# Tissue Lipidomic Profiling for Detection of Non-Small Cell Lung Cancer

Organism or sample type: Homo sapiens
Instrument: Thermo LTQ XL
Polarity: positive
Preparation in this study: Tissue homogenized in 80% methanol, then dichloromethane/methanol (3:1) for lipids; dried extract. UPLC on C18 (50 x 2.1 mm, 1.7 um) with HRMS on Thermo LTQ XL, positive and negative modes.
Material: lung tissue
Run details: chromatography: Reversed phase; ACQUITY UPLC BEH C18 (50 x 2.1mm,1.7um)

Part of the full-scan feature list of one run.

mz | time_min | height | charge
406.3268 | 0.39 | 9.4e6 | -
424.1595 | 0.43 | 1.0e8 | -
204.1206 | 0.45 | 3.9e8 | 1
402.1777 | 0.45 | 2.6e8 | 1
162.1105 | 0.45 | 1.7e8 | -
132.0752 | 0.45 | 1.0e7 | -
147.0746 | 0.45 | 8.4e6 | -
232.1516 | 0.45 | 7.7e6 | -
104.1062 | 0.49 | 2.3e8 | 1
140.0665 | 0.49 | 5.9e7 | -
221.1834 | 0.49 | 5.5e7 | 1
358.1968 | 0.49 | 3.5e7 | 1
257.1440 | 0.49 | 2.6e7 | -
169.9837 | 0.49 | 2.5e7 | -
162.1468 | 0.49 | 2.1e7 | -
174.9996 | 0.49 | 2.1e7 | -
185.9575 | 0.49 | 1.6e7 | -
226.1022 | 0.49 | 8.3e6 | -
152.0548 | 0.49 | 7.1e6 | -
192.0220 | 0.49 | 6.8e6 | -
307.0404 | 0.49 | 6.5e6 | -
214.0036 | 0.49 | 6.0e6 | -
247.1987 | 0.49 | 5.4e6 | -
137.0442 | 0.51 | 6.0e7 | -
440.1329 | 0.51 | 4.2e7 | 1
159.0258 | 0.51 | 2.2e7 | -
135.0013 | 0.51 | 2.0e7 | -
210.0476 | 0.51 | 1.3e7 | -
191.0380 | 0.51 | 1.1e7 | -
112.8947 | 0.51 | 1.0e7 | -
207.0118 | 0.51 | 6.9e6 | -
200.0659 | 0.51 | 6.4e6 | -
226.0213 | 0.51 | 6.0e6 | -
229.9776 | 0.51 | 5.9e6 | -
156.0401 | 0.53 | 5.7e7 | 1
176.0637 | 0.53 | 1.5e7 | -
218.2088 | 0.53 | 8.8e6 | -
201.9312 | 0.53 | 7.5e6 | -
119.0884 | 0.53 | 5.2e6 | -
166.0843 | 0.55 | 2.4e7 | -
